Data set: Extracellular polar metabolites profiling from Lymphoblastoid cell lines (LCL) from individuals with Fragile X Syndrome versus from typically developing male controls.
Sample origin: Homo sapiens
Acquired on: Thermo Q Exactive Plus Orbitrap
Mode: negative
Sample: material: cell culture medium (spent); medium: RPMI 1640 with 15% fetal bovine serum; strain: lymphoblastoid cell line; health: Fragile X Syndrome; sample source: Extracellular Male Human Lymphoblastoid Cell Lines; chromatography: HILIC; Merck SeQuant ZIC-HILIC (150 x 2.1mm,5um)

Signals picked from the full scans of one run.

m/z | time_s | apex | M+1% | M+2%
109.039 | 11 | 2.4e6 | - | -
106.040 | 13 | 1.4e7 | - | -
107.035 | 18 | 5.6e6 | - | -
109.039 | 18 | 2.6e6 | - | -
80.964 | 24 | 5.9e5 | - | -
80.964 | 33 | 5.5e5 | - | -
83.024 | 34 | 2.9e6 | - | -
92.024 | 34 | 9.8e5 | 4 | -
106.040 | 49 | 1.3e7 | - | -
123.055 | 49 | 8.4e5 | - | -
90.008 | 49 | 7.6e5 | - | -
118.040 | 52 | 1.2e6 | - | -
134.035 | 52 | 1.1e6 | - | -
105.045 | 52 | 1.0e6 | - | -
80.964 | 62 | 6.1e5 | - | -
109.039 | 65 | 2.6e6 | - | -
90.008 | 65 | 7.6e5 | - | -
106.040 | 72 | 1.2e7 | 6 | -
83.024 | 72 | 3.5e6 | - | -
92.024 | 72 | 1.0e6 | - | -
105.045 | 72 | 9.4e5 | - | -
147.067 | 72 | 6.6e5 | - | -
80.964 | 90 | 5.8e5 | - | -
106.040 | 103 | 1.3e7 | - | -
105.045 | 103 | 1.0e6 | - | -
92.024 | 107 | 1.0e6 | 5 | -
90.008 | 107 | 7.4e5 | - | -
273.127 | 112 | 4.6e6 | 25 | -
106.040 | 113 | 1.2e7 | - | -
259.111 | 113 | 6.8e5 | 24 | -
473.283 | 114 | 5.9e5 | 29 | 5
123.055 | 115 | 8.0e5 | - | -
339.200 | 115 | 8.1e5 | 27 | 4
325.184 | 116 | 2.8e6 | 20 | 4
265.148 | 116 | 1.3e6 | 13 | 6
311.169 | 116 | 2.5e6 | 19 | 5
297.153 | 116 | 1.1e6 | 19 | 4
327.233 | 116 | 7.7e5 | 27 | 3
283.264 | 118 | 9.8e6 | 21 | 2
303.233 | 118 | 8.2e5 | 23 | 2
